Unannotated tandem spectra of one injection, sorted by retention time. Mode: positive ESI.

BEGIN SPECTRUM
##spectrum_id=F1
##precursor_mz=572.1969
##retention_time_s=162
Product m/z;norm. int.
393.208;1000
394.212;289
395.214;64
407.192;141
419.191;32
446.207;41
558.217;33
569.240;51
570.241;31
572.198;331
END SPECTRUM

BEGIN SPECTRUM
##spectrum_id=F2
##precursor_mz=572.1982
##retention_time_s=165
Product m/z;norm. int.
210.045;45
232.024;40
349.186;77
364.099;82
393.204;43
407.189;432
408.133;58
408.195;71
419.186;104
446.200;136
452.153;62
490.218;50
526.197;61
572.198;1000
END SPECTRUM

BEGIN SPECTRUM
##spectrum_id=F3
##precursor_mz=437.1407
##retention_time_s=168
Product m/z;norm. int.
107.091;86
136.075;56
161.123;54
193.162;83
211.171;71
215.111;53
241.099;166
242.099;165
243.103;77
256.122;172
257.132;84
284.114;124
287.105;141
437.141;1000
END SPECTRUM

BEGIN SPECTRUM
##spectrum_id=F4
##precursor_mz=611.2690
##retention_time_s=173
Product m/z;norm. int.
103.042;121
136.011;55
138.022;65
147.068;38
210.045;1000
211.050;107
235.121;44
254.072;46
342.121;62
437.233;170
438.234;39
548.234;65
594.238;58
END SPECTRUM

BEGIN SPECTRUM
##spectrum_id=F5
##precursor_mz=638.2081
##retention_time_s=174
Product m/z;norm. int.
103.040;82
133.089;58
147.071;49
166.025;38
167.084;36
177.113;53
210.044;642
212.045;36
212.095;38
342.125;53
463.241;42
580.209;104
581.215;60
638.206;1000
END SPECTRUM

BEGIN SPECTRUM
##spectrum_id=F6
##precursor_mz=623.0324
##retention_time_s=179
Product m/z;norm. int.
331.954;97
351.962;70
393.966;240
413.973;156
415.973;179
455.990;198
457.982;62
475.994;216
477.989;387
478.988;57
540.007;1000
541.004;98
558.013;332
623.031;947
END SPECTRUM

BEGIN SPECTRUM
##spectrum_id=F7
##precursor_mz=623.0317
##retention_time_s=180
Product m/z;norm. int.
289.942;80
331.951;120
351.960;83
393.971;233
413.975;146
415.972;134
455.986;208
457.980;77
475.992;215
477.988;428
540.005;919
541.004;119
558.017;408
623.031;1000
END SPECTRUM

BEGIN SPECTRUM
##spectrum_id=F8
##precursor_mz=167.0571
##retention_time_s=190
Product m/z;norm. int.
107.053;286
133.002;224
133.017;351
151.027;1000
153.024;266
157.003;273
END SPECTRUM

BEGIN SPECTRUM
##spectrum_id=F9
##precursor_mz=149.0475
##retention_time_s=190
Product m/z;norm. int.
103.056;344
107.017;330
114.995;371
133.015;1000
134.022;561
136.092;389
END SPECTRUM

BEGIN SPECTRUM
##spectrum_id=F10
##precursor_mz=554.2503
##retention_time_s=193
Product m/z;norm. int.
129.102;78
152.061;81
184.075;79
199.126;75
215.099;72
219.110;71
297.157;93
331.085;100
375.142;68
377.188;70
495.241;1000
496.176;80
496.237;169
554.249;631
END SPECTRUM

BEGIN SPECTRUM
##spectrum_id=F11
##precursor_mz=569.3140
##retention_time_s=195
Product m/z;norm. int.
107.089;72
120.085;73
121.989;83
147.998;71
177.169;58
184.074;120
229.099;71
267.123;75
284.144;58
295.178;90
393.224;62
395.194;68
395.246;77
569.313;1000
END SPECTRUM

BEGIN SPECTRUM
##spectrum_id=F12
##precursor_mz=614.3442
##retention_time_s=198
Product m/z;norm. int.
129.115;118
144.080;109
164.068;125
182.078;213
184.070;318
255.110;166
263.182;127
299.060;134
301.124;106
341.196;108
347.131;115
351.191;118
435.197;106
614.351;1000
END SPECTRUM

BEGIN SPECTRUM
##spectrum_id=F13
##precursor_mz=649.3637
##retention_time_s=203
Product m/z;norm. int.
103.043;1000
119.077;98
133.089;375
147.074;183
163.106;88
177.111;181
179.178;128
219.127;111
222.074;122
262.075;206
271.102;105
333.107;91
413.210;142
524.268;147
END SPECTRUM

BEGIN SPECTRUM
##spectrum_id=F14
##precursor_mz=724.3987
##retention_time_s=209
Product m/z;norm. int.
103.042;1000
131.072;122
133.088;249
147.068;292
163.099;99
177.113;138
191.094;174
197.041;68
207.125;126
235.116;168
251.153;75
253.197;94
271.202;66
323.163;80
END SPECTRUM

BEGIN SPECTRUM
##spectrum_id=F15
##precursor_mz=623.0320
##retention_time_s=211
Product m/z;norm. int.
289.944;73
331.954;115
351.959;84
393.970;205
413.975;133
415.975;147
455.987;181
457.986;82
475.994;213
477.986;374
540.005;941
541.009;123
558.017;333
623.032;1000
END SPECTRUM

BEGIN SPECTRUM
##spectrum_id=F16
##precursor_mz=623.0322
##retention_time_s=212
Product m/z;norm. int.
289.944;69
331.951;125
351.957;85
393.969;226
413.976;136
415.973;139
455.985;199
475.991;191
477.990;409
478.985;62
540.006;1000
541.010;126
558.016;327
623.031;974
END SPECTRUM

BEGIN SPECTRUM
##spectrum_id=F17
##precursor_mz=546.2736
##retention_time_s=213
Product m/z;norm. int.
126.024;1000
208.062;541
225.161;282
238.075;470
253.201;294
321.218;301
333.221;722
335.234;374
349.210;388
351.228;589
367.227;367
458.240;500
476.247;554
494.249;531
END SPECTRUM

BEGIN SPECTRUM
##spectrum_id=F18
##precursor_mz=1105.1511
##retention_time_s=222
Product m/z;norm. int.
147.115;106
462.264;156
463.267;76
480.275;231
481.278;67
498.287;312
499.291;76
516.297;172
662.404;1000
663.408;408
664.403;135
1031.596;240
1032.596;133
1033.598;71
END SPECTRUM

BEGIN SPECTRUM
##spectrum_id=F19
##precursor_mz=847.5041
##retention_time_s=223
Product m/z;norm. int.
130.088;130
147.115;1000
337.252;92
462.265;913
463.268;279
464.268;71
480.276;550
481.284;126
498.288;470
499.292;147
516.299;187
662.402;994
663.408;364
664.408;133
END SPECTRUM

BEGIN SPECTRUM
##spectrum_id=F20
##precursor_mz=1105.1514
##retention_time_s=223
Product m/z;norm. int.
147.115;106
462.265;178
463.267;60
480.275;233
481.280;81
498.288;292
499.289;83
516.300;182
662.404;1000
663.407;360
664.411;111
1031.593;228
1032.599;145
1033.602;61
END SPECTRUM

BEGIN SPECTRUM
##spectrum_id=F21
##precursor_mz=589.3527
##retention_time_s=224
Product m/z;norm. int.
126.025;70
130.088;223
147.115;1000
148.117;64
208.066;46
227.147;54
319.245;88
337.251;310
338.253;53
462.264;712
463.270;268
464.269;90
480.278;106
481.270;38
END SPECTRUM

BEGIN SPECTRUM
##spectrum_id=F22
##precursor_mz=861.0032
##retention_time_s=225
Product m/z;norm. int.
175.120;1000
176.123;76
337.253;36
462.263;358
463.269;101
464.269;38
480.276;208
481.279;73
498.287;178
499.288;58
516.298;67
517.299;33
690.410;181
691.410;66
END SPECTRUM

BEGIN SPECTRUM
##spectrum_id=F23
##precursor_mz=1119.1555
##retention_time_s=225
Product m/z;norm. int.
175.120;594
462.265;256
463.267;80
480.276;248
481.281;74
498.285;297
499.290;92
516.295;210
517.302;72
690.408;1000
691.417;415
692.411;107
1031.599;260
1032.587;132
END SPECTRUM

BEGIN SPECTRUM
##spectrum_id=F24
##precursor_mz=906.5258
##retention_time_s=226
Product m/z;norm. int.
208.066;39
319.240;42
337.250;251
338.254;56
462.265;1000
463.270;265
464.266;81
480.277;217
481.282;68
498.290;78
END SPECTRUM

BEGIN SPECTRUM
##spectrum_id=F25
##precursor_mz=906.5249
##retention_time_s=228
Product m/z;norm. int.
126.025;33
319.241;42
337.251;282
338.257;79
462.266;1000
463.269;295
464.266;90
480.276;257
481.274;65
498.289;80
END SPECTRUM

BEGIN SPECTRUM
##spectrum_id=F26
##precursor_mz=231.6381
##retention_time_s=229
Product m/z;norm. int.
105.073;239
107.092;240
108.012;166
119.088;155
126.025;1000
133.102;163
145.104;243
147.119;170
159.122;184
171.122;158
199.152;293
201.165;231
211.145;198
213.168;170
END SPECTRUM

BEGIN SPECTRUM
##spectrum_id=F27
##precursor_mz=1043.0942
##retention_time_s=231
Product m/z;norm. int.
462.265;706
463.266;202
480.276;621
481.278;279
498.286;858
499.291;326
516.298;570
517.297;185
538.280;1000
539.283;275
540.279;130
1031.602;488
1032.589;322
1033.593;193
END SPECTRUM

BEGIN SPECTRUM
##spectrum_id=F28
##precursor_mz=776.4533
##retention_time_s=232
Product m/z;norm. int.
319.242;32
337.251;160
338.255;46
462.266;1000
463.269;301
464.267;94
480.276;419
481.279;131
482.278;45
498.286;273
499.291;92
516.297;103
517.302;33
END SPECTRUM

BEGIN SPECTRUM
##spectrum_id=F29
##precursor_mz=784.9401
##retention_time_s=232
Product m/z;norm. int.
337.251;163
413.270;127
462.266;848
463.268;229
464.270;88
480.273;322
481.282;93
498.287;208
499.288;90
502.259;82
520.268;206
521.271;78
538.280;1000
539.283;259
END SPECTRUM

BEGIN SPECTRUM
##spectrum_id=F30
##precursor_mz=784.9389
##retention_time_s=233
Product m/z;norm. int.
337.252;170
413.264;112
462.265;944
463.271;316
464.265;81
480.278;343
481.277;131
498.290;217
499.287;81
502.261;91
520.270;194
538.279;1000
539.281;305
540.283;100
END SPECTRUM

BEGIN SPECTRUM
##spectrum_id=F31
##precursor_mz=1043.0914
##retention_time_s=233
Product m/z;norm. int.
462.265;749
463.269;240
480.275;820
481.280;218
498.288;883
499.293;229
500.289;133
516.297;682
517.306;131
538.282;1000
539.279;317
1031.600;593
1032.595;412
1033.610;163
END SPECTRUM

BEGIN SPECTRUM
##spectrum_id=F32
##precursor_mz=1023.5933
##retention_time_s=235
Product m/z;norm. int.
462.266;793
463.269;252
464.280;661
465.283;263
480.276;931
481.280;300
482.289;313
483.292;167
498.288;1000
499.290;347
500.297;230
516.298;654
517.298;169
1015.597;147
END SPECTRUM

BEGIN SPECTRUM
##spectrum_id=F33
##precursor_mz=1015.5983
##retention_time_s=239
Product m/z;norm. int.
337.250;80
462.265;565
463.268;178
464.280;1000
465.284;338
466.283;99
480.275;231
481.281;73
482.292;203
483.294;73
498.288;136
500.302;172
501.303;53
516.296;51
END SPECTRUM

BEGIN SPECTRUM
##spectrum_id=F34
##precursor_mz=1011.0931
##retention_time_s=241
Product m/z;norm. int.
464.282;1000
465.284;301
466.280;78
480.278;48
482.291;404
483.296;112
500.302;574
501.307;174
502.308;54
522.289;46
949.528;59
999.602;88
1000.606;52
1003.564;48
END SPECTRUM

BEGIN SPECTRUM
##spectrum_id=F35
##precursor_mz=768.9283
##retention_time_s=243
Product m/z;norm. int.
339.266;59
464.281;1000
465.285;296
466.280;91
482.292;119
483.293;34
500.302;72
502.230;57
END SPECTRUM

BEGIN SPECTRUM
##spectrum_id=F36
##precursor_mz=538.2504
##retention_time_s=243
Product m/z;norm. int.
502.225;111
503.232;31
504.238;22
520.237;242
521.114;8
521.241;96
522.236;29
538.250;1000
END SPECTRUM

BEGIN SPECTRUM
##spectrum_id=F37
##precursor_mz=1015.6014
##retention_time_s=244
Product m/z;norm. int.
337.252;62
462.265;397
463.268;123
464.281;1000
465.285;289
466.280;92
480.277;181
481.280;43
482.290;179
483.296;56
498.288;109
500.302;152
501.307;43
522.282;56
END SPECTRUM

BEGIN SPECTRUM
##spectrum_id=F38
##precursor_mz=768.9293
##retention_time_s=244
Product m/z;norm. int.
268.166;44
339.264;67
464.281;1000
465.209;36
465.282;245
466.286;92
482.297;120
483.288;37
500.310;76
502.228;31
END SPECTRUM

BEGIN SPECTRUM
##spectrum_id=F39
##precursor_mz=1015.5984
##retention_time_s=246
Product m/z;norm. int.
337.253;76
462.266;511
463.271;155
464.281;1000
465.285;324
466.283;105
480.276;232
481.281;65
482.289;198
483.291;54
498.286;134
500.303;188
501.310;63
522.284;92
END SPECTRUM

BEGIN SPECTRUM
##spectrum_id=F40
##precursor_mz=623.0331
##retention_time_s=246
Product m/z;norm. int.
331.953;143
351.963;84
353.956;62
393.970;240
413.976;169
415.972;120
455.987;219
457.983;99
475.992;197
477.987;414
540.005;1000
541.005;142
558.017;332
623.032;997
END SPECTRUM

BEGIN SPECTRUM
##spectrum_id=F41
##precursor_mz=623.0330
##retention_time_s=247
Product m/z;norm. int.
289.942;73
331.956;99
351.958;67
393.969;229
413.975;157
415.971;169
455.987;187
457.987;70
475.993;237
477.990;438
540.005;1000
541.008;137
558.017;308
623.032;972
END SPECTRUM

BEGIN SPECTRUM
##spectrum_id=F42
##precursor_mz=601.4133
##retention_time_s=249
Product m/z;norm. int.
112.113;30
126.026;35
129.142;108
203.224;1000
204.228;160
215.180;32
339.267;84
464.281;516
465.285;111
466.285;44
END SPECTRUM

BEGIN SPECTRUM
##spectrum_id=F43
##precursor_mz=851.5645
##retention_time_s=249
Product m/z;norm. int.
203.224;1000
204.226;114
339.264;40
464.282;896
465.285;238
466.290;87
482.293;243
483.299;62
500.302;193
501.308;76
702.421;46
702.521;408
703.523;137
704.526;65
END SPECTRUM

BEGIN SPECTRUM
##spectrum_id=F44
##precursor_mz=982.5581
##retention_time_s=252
Product m/z;norm. int.
339.265;46
464.281;1000
465.284;324
466.283;70
482.294;117
483.295;41
500.302;72
END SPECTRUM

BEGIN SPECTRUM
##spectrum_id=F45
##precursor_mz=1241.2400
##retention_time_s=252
Product m/z;norm. int.
464.280;509
465.280;162
466.295;31
482.293;420
483.294;100
484.302;36
500.166;32
500.302;1000
501.307;328
502.309;96
999.605;359
1000.609;194
1001.599;130
END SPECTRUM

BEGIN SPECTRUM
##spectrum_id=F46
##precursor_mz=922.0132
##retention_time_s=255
Product m/z;norm. int.
200.113;19
243.182;15
340.120;16
347.191;14
464.189;19
464.285;154
465.274;49
482.283;25
501.269;17
677.962;17
789.942;25
789.980;31
790.032;14
922.009;1000
END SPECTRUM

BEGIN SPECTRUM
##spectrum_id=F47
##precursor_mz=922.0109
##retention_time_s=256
Product m/z;norm. int.
194.124;14
208.047;11
339.268;13
423.230;11
464.279;158
465.280;58
466.280;34
482.288;12
500.312;12
501.278;11
677.991;19
789.991;29
790.984;18
922.014;1000
END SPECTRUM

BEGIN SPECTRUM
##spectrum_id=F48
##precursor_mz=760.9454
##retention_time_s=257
Product m/z;norm. int.
339.264;50
397.273;61
462.263;67
464.282;1000
465.282;336
466.281;99
482.292;174
483.300;53
486.263;70
500.304;162
504.276;215
505.278;53
522.284;550
523.290;183
END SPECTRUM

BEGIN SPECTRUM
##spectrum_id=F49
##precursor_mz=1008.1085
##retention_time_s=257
Product m/z;norm. int.
464.281;1000
465.284;394
466.281;234
467.282;145
482.291;486
483.295;192
484.294;104
500.303;949
501.307;332
502.305;157
503.306;83
522.284;641
523.288;147
999.607;181
END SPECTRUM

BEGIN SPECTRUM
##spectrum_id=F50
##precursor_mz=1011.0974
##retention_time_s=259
Product m/z;norm. int.
462.267;210
464.281;1000
465.285;260
480.274;162
482.293;458
483.293;128
498.289;172
500.304;813
501.304;228
516.299;88
522.286;566
523.286;180
999.605;116
1000.610;82
END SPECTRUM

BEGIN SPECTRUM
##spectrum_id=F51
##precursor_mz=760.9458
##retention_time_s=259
Product m/z;norm. int.
339.266;62
397.272;62
462.266;73
464.281;1000
465.283;326
466.283;98
482.293;173
486.262;68
500.305;140
504.274;180
505.279;81
522.285;641
523.289;185
524.288;64
END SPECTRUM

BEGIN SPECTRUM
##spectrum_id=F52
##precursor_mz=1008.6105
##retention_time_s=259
Product m/z;norm. int.
462.263;70
464.281;1000
465.286;315
466.282;137
467.283;77
482.293;522
483.290;164
500.303;921
501.307;289
502.302;129
522.286;606
523.288;172
999.605;152
1000.608;95
END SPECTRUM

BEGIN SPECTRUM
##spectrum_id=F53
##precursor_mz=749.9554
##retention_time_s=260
Product m/z;norm. int.
339.265;47
464.281;1000
465.284;297
466.282;80
482.292;174
483.295;44
500.302;156
501.309;56
END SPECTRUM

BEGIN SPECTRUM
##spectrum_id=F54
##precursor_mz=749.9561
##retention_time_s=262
Product m/z;norm. int.
339.269;49
464.281;1000
465.284;302
466.280;95
482.294;166
483.297;54
500.302;142
501.305;38
END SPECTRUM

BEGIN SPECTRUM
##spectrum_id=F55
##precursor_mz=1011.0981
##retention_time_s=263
Product m/z;norm. int.
462.264;202
464.282;1000
465.286;288
480.278;169
482.291;468
483.296;145
498.288;165
500.302;785
501.307;239
502.303;82
516.299;94
522.284;556
523.289;175
999.601;122
END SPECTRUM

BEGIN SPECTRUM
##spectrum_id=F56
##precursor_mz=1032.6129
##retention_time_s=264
Product m/z;norm. int.
339.266;43
464.281;1000
465.287;293
466.273;67
482.294;260
483.297;75
500.303;237
501.304;98
502.302;35
965.492;37
END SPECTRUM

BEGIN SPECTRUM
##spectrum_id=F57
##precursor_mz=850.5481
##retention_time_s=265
Product m/z;norm. int.
126.025;33
339.267;62
464.281;1000
465.285;286
466.286;73
482.294;110
500.304;74
522.282;43
END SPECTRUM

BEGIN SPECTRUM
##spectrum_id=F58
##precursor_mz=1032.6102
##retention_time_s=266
Product m/z;norm. int.
464.282;1000
465.284;261
466.288;47
482.289;214
483.300;49
500.303;288
501.303;62
END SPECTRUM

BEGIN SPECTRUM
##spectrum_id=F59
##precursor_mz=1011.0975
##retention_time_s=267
Product m/z;norm. int.
462.266;206
464.280;1000
465.283;262
480.274;147
482.292;502
483.297;163
498.287;198
500.302;936
501.307;253
516.297;106
522.284;594
523.287;211
999.608;144
1000.607;84
END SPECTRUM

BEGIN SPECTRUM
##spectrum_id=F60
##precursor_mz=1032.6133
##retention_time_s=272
Product m/z;norm. int.
464.281;1000
465.283;309
466.283;89
482.292;272
483.296;80
500.303;326
501.304;105
502.303;31
END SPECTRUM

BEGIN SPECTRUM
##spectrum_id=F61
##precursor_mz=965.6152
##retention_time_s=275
Product m/z;norm. int.
337.251;193
412.283;1000
413.287;309
414.293;45
430.293;646
431.296;178
448.305;229
449.305;56
464.282;826
465.285;252
466.311;236
467.316;61
482.293;146
500.302;112
END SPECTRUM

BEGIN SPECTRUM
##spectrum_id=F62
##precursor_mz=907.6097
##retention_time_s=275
Product m/z;norm. int.
337.252;122
354.277;485
355.280;129
372.288;319
373.292;86
390.299;93
408.309;179
409.312;43
464.281;1000
465.285;315
466.283;90
482.292;185
483.295;52
500.302;155
END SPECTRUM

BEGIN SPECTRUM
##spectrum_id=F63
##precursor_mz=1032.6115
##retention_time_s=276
Product m/z;norm. int.
339.268;31
464.281;1000
465.285;298
466.286;86
482.292;253
483.296;80
500.302;278
501.307;83
END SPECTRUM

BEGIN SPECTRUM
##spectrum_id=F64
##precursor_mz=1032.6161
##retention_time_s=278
Product m/z;norm. int.
339.267;33
464.281;1000
465.285;312
466.281;86
482.291;261
483.295;73
500.303;273
501.304;82
END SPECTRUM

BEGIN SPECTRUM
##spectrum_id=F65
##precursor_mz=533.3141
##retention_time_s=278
Product m/z;norm. int.
145.101;89
184.075;420
213.165;110
227.179;96
241.196;86
253.194;138
255.210;107
363.303;141
381.313;641
382.318;190
399.324;1000
400.329;312
461.274;95
479.283;120
END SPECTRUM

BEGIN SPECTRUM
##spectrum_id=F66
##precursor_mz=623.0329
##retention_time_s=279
Product m/z;norm. int.
289.944;67
331.953;114
351.959;85
393.970;220
413.976;152
415.972;141
455.986;174
457.983;63
475.995;226
477.988;374
540.006;989
541.006;131
558.017;323
623.031;1000
END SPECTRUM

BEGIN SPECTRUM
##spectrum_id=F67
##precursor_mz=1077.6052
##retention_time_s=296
Product m/z;norm. int.
177.167;263
203.181;226
219.140;324
233.154;451
235.171;193
423.325;1000
424.324;315
441.336;456
493.297;264
518.326;278
521.291;1000
522.293;423
538.255;308
539.301;222
END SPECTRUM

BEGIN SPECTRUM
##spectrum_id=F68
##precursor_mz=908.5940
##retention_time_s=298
Product m/z;norm. int.
339.269;56
464.281;1000
465.284;292
466.279;78
482.293;194
483.295;54
500.301;105
501.307;41
END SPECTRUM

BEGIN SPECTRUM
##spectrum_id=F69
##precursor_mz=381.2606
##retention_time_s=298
Product m/z;norm. int.
105.075;104
131.088;126
133.102;120
145.106;119
147.119;118
157.107;112
171.118;115
199.157;124
201.166;172
203.185;113
253.192;119
311.220;106
311.240;194
381.259;1000
END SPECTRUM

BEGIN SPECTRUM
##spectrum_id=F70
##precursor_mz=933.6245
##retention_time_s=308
Product m/z;norm. int.
339.267;74
414.299;1000
415.302;283
416.305;44
432.309;204
433.312;64
450.319;110
451.323;35
END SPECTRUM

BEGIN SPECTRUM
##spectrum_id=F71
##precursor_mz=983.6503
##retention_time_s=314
Product m/z;norm. int.
365.319;58
383.329;130
401.339;172
402.345;58
413.303;359
414.307;114
428.314;67
431.315;315
432.316;109
463.286;1000
464.288;305
465.291;101
481.297;693
482.302;235
END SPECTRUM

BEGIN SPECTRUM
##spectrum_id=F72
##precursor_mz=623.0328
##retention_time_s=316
Product m/z;norm. int.
331.954;97
351.961;94
393.970;235
413.975;131
415.972;125
455.986;170
457.984;72
475.994;209
477.988;367
478.988;55
540.008;1000
541.008;116
558.014;329
623.033;961
END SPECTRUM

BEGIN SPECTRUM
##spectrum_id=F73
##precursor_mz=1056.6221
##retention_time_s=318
Product m/z;norm. int.
401.343;100
441.333;455
442.338;136
454.386;115
459.343;1000
460.345;295
463.287;355
464.289;209
465.287;112
481.295;334
482.301;240
483.300;151
539.300;806
540.304;235
END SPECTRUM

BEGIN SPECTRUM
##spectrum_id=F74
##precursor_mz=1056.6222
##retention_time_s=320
Product m/z;norm. int.
383.331;79
441.332;445
442.335;125
454.388;100
459.344;1000
460.347;272
463.286;312
464.289;189
465.287;77
481.297;305
482.301;192
483.296;125
539.301;685
540.304;198
END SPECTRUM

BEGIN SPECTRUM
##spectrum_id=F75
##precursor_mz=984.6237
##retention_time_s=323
Product m/z;norm. int.
104.111;73
184.074;162
450.297;45
468.306;1000
469.308;235
470.312;33
END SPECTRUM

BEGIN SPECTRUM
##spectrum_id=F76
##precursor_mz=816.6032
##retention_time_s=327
Product m/z;norm. int.
184.075;44
252.263;35
282.278;1000
283.281;225
300.288;210
301.280;34
463.292;40
END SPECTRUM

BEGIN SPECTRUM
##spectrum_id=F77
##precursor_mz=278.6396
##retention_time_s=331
Product m/z;norm. int.
104.109;312
112.993;83
121.103;70
125.002;84
131.004;116
149.015;127
184.075;1000
185.078;126
190.963;84
198.973;70
216.980;285
228.980;186
240.097;99
244.029;77
END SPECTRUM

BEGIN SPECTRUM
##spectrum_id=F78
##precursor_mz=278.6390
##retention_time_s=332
Product m/z;norm. int.
104.109;133
125.007;129
131.005;168
147.116;110
149.022;146
150.043;86
173.138;103
183.126;90
184.074;1000
190.961;110
216.982;243
228.966;110
240.097;150
258.040;100
END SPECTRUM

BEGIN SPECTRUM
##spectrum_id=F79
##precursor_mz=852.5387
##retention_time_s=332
Product m/z;norm. int.
104.110;394
146.982;70
184.046;64
184.075;302
365.288;67
383.293;78
441.332;113
459.338;79
481.229;890
482.233;211
483.241;106
539.271;67
540.306;1000
541.307;285
END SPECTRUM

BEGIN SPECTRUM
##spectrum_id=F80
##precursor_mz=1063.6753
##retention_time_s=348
Product m/z;norm. int.
104.110;197
184.074;1000
185.080;62
496.338;286
497.341;80
518.316;145
520.337;512
521.340;164
544.338;440
545.341;140
566.322;111
568.338;271
569.339;95
1063.682;67
END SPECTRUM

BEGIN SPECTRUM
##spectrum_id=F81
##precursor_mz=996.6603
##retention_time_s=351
Product m/z;norm. int.
104.110;70
184.074;800
185.077;49
367.334;70
385.346;47
464.280;56
478.325;43
496.337;1000
497.341;283
498.342;48
520.339;39
542.323;32
544.342;33
END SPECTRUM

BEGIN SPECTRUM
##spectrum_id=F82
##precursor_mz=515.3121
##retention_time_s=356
Product m/z;norm. int.
104.110;250
146.984;108
313.271;142
459.245;1000
460.250;55
478.328;41
END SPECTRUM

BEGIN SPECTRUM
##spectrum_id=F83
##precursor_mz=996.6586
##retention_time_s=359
Product m/z;norm. int.
104.110;85
184.074;282
349.060;34
367.333;37
464.283;34
478.329;46
496.337;1000
497.341;293
498.345;54
END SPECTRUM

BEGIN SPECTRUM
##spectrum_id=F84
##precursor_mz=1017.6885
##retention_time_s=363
Product m/z;norm. int.
104.110;164
184.074;375
478.327;30
496.337;579
497.341;152
504.341;56
510.353;55
522.352;1000
523.357;251
524.357;40
1017.689;88
END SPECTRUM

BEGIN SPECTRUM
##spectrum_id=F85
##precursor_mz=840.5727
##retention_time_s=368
Product m/z;norm. int.
104.110;403
146.983;41
184.075;81
459.247;67
473.260;39
485.261;850
486.264;221
487.268;49
518.318;89
532.334;47
544.335;1000
545.341;289
546.345;54
END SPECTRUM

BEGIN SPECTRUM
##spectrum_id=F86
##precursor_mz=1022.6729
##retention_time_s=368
Product m/z;norm. int.
104.110;227
184.074;528
492.343;53
496.339;84
504.333;49
510.352;1000
511.356;326
512.356;59
522.352;999
523.355;354
524.362;75
544.333;61
1019.708;73
1020.716;52
END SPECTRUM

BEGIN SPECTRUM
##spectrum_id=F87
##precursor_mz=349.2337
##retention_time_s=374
Product m/z;norm. int.
109.104;38
123.089;57
146.022;49
147.114;39
154.081;40
177.128;44
184.075;122
209.100;42
209.118;62
217.195;42
223.134;42
319.142;37
347.260;55
349.231;1000
END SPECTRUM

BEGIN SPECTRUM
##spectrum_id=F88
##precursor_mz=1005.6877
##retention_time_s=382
Product m/z;norm. int.
104.110;77
184.074;291
506.358;50
524.368;1000
525.372;284
526.374;47
END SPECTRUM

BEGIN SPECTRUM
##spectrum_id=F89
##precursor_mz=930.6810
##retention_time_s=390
Product m/z;norm. int.
104.111;159
155.013;32
184.075;453
185.078;38
341.302;336
342.307;59
421.269;99
506.357;62
508.303;51
522.352;34
524.369;1000
525.371;264
526.315;92
526.375;44
END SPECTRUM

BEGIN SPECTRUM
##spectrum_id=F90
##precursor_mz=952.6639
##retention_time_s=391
Product m/z;norm. int.
104.110;212
184.073;138
341.297;50
461.267;41
485.254;35
487.278;436
488.284;104
544.335;58
545.343;35
546.351;1000
547.356;257
548.294;102
548.353;50
550.389;39
END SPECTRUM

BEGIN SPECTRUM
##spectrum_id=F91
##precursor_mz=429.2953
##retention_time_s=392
Product m/z;norm. int.
109.106;61
125.002;84
161.134;82
163.151;59
184.075;1000
199.147;61
203.142;74
215.148;72
251.182;68
253.188;63
255.206;90
307.250;57
363.304;132
429.293;475
END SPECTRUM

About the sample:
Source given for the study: animalia
MS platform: maXis
Preparation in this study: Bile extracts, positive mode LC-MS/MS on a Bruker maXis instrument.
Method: positive mode LC-MS/MS, maXis
Material: bile
Project: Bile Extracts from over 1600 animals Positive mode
